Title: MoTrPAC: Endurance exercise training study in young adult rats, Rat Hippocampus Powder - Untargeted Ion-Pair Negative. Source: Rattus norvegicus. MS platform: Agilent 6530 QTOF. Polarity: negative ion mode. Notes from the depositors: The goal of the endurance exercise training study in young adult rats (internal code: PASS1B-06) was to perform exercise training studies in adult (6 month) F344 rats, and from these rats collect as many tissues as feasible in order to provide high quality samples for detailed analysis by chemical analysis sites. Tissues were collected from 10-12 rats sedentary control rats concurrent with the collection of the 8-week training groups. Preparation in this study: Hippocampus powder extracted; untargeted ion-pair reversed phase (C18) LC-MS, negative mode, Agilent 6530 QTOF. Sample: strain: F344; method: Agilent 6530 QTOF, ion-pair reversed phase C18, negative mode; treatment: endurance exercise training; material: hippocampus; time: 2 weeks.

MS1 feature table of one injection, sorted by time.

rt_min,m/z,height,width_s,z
16.12,1039.788,1.3e3,4,-
16.12,798.489,1.2e3,9,-
16.14,799.541,5.5e3,7,1
16.14,641.473,2.0e3,6,-
16.14,866.300,1.8e3,7,-
16.14,609.485,1.5e3,6,-
16.14,494.328,1.5e3,15,-
16.14,1092.688,1.2e3,7,1
16.14,644.447,1.1e3,10,-
16.16,1000.607,3.6e3,8,1
16.16,997.631,2.3e3,8,-
16.16,751.484,1.8e3,6,-
16.16,854.627,1.3e3,6,-
16.16,802.516,1.3e3,8,1
16.16,410.161,1.0e3,49,-
16.17,416.242,3.8e3,8,1
16.17,413.268,3.8e3,7,1
16.17,953.605,2.5e3,9,1
16.17,669.459,2.3e3,8,-
16.17,732.454,2.3e3,8,-
16.17,1001.653,2.0e3,7,1
16.17,498.245,1.6e3,4,-
16.17,1048.664,1.6e3,8,1
16.17,830.626,1.2e3,3,-
16.17,618.184,1.1e3,5,-
16.17,781.322,1.0e3,13,-
16.19,667.489,4.0e3,8,1
16.19,670.463,3.6e3,8,1
16.19,956.580,3.5e3,9,-
16.19,755.516,3.4e3,8,1
16.19,451.203,3.3e3,9,1
16.19,912.553,3.1e3,8,-
16.19,527.258,2.8e3,8,-
16.19,909.578,2.6e3,9,-
16.19,1004.639,2.4e3,7,1
16.19,231.944,2.0e3,32,-
16.19,533.207,2.0e3,8,1
16.19,889.725,1.9e3,5,1
16.19,889.590,1.8e3,10,-
16.19,711.490,1.7e3,9,-
